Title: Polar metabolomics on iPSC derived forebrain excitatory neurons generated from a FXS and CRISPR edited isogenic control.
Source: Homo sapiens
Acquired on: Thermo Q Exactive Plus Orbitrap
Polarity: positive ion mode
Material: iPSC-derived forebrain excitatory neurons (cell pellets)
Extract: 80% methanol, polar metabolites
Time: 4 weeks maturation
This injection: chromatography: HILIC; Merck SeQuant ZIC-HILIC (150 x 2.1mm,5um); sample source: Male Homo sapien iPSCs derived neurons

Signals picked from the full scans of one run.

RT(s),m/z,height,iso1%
514,88.076,2.8e6,-
514,116.071,2.6e6,-
514,133.061,9.9e5,-
514,120.081,6.7e5,-
516,576.193,1.1e6,25
516,87.045,5.3e5,-
517,104.071,5.1e6,-
517,86.097,1.1e6,-
517,90.092,6.4e5,-
519,86.061,2.4e6,-
525,118.061,6.2e5,-
526,87.045,5.3e6,4
526,74.097,4.9e6,-
526,308.091,2.4e6,10
526,83.061,9.9e5,6
526,330.073,9.6e5,11
527,104.071,1.4e7,5
527,110.072,8.0e6,6
527,86.061,4.9e6,5
527,250.051,1.3e6,9
527,120.066,1.1e6,-
527,90.092,6.5e5,8
529,156.077,2.8e7,7
530,198.037,7.9e5,-
530,220.019,7.3e5,5
530,130.159,7.1e5,-
532,148.060,4.2e7,6
532,84.045,1.0e7,5
532,106.050,6.8e6,3
532,102.055,3.5e6,4
532,399.144,2.9e6,17
532,83.061,1.3e6,-
532,134.045,9.5e5,-
532,76.040,8.1e5,-
532,216.063,6.7e5,-
532,238.045,5.3e5,-
533,118.061,5.8e6,4
533,88.040,1.2e6,-
535,116.071,2.2e6,-
536,206.055,6.5e6,5
